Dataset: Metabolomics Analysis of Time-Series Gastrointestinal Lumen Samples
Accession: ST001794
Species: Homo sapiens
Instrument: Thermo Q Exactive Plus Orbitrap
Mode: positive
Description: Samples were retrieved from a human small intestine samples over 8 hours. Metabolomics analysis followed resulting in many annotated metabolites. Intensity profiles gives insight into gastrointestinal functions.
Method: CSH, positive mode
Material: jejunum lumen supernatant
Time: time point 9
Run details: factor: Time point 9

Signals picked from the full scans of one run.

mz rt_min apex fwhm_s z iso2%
552.537 6.07 1.2e7 4 1 8
1370.964 6.07 9.9e6 4 1 43
778.593 6.07 8.7e6 4 1 16
1347.887 6.07 6.1e6 6 1 52
707.494 6.07 5.1e6 6 - -
534.526 6.07 3.8e6 4 - -
1413.012 6.07 3.2e6 3 1 45
165.861 6.07 3.1e6 4 2 -
634.543 6.07 2.7e6 6 - -
1325.906 6.07 2.2e6 4 1 49
721.510 6.07 2.1e6 7 - -
165.866 6.07 2.0e6 4 - -
722.532 6.07 2.0e6 4 1 -
170.117 6.07 1.8e6 4 - -
191.141 6.07 1.7e6 4 - -
187.637 6.07 1.6e6 4 2 -
694.498 6.07 1.6e6 6 1 11
607.393 6.07 1.5e6 4 1 -
166.112 6.07 1.4e6 4 - -
1236.968 6.07 1.3e6 6 1 26
1427.026 6.07 1.3e6 4 1 67
1214.988 6.07 1.1e6 3 1 36
187.642 6.07 1.1e6 4 - -
149.212 6.07 1.1e6 3 - -
170.122 6.07 1.1e6 4 - -
191.146 6.07 1.0e6 4 2 -
149.323 6.07 1.0e6 3 - -
166.116 6.07 9.5e5 4 - -
753.425 6.07 9.1e5 6 1 -
191.392 6.07 8.8e5 4 - -
187.888 6.07 8.5e5 5 - -
170.368 6.07 8.4e5 4 - -
177.125 6.07 8.1e5 6 - -
687.446 6.09 1.2e6 8 1 -
635.546 6.09 1.0e6 7 - -
574.520 6.11 1.4e6 8 1 -
701.412 6.11 9.9e5 4 1 23
214.148 6.14 7.1e5 19 - -
214.103 6.15 1.1e6 24 - -
149.024 6.16 1.4e6 12 - -
639.499 6.20 8.3e5 8 1 12
634.543 6.21 1.7e6 5 1 12
135.102 6.22 7.6e5 7 - -
214.100 6.23 1.2e6 17 - -
788.620 6.27 7.7e5 6 1 12
149.024 6.36 1.5e6 11 - -
550.631 6.36 8.7e5 5 1 -
764.521 6.36 7.6e5 5 1 -
720.557 6.36 6.8e6 5 1 11
742.539 6.36 1.1e6 5 1 14
684.206 6.37 1.2e6 5 1 50
149.024 6.38 1.4e6 3 - -
660.559 6.39 8.3e5 4 1 16
141.001 6.40 5.3e6 5 - -
665.515 6.40 2.0e6 5 1 13
616.502 6.43 1.2e6 7 1 -
610.543 6.43 1.1e6 8 1 13
149.024 6.44 1.4e6 5 - -
595.472 6.46 1.1e6 5 1 13
590.517 6.46 1.2e6 6 1 10
615.499 6.49 2.7e6 8 - -
641.514 6.54 1.8e7 5 1 10
657.488 6.54 2.1e6 5 - -
149.024 6.54 1.6e6 11 - -
636.559 6.54 1.5e7 4 1 11
664.591 6.54 5.1e6 4 1 13
601.521 6.54 1.2e6 5 1 -
141.001 6.55 5.5e6 27 - -
720.653 6.55 1.2e6 4 1 15
214.032 6.55 7.8e5 6 1 -
706.637 6.56 9.4e5 4 1 -
658.492 6.58 9.5e5 6 - -
565.569 6.66 1.0e6 5 1 5
413.268 6.67 6.1e6 28 1 4
429.242 6.67 8.1e5 16 - -
629.514 6.76 7.5e5 5 1 5
789.619 6.82 7.7e5 4 1 22
214.149 6.89 7.2e5 13 - -
548.506 6.89 5.4e7 4 1 8
576.538 6.89 1.4e7 5 1 8
553.461 6.89 7.6e6 5 1 8
569.435 6.89 4.3e6 6 1 10
632.600 6.89 2.4e6 5 1 10
618.585 6.89 2.1e6 5 1 11
149.024 6.89 1.9e6 5 - -
419.353 6.89 1.8e6 4 1 -
531.479 6.89 1.0e6 4 1 6
604.569 6.89 9.1e5 4 1 -
475.416 6.90 4.2e6 4 1 6
214.146 6.95 7.3e5 6 1 -
622.546 6.99 3.8e6 5 1 12
149.024 7.01 1.5e6 4 - -
214.102 7.02 1.2e6 37 1 -
617.514 7.03 8.0e6 4 1 8
436.344 7.03 5.9e6 340 - -
612.559 7.03 4.0e6 4 1 9
617.590 7.03 2.0e6 5 - -
758.225 7.03 9.5e5 4 1 50
633.488 7.03 8.6e5 4 1 13
577.521 7.03 8.6e5 4 1 10
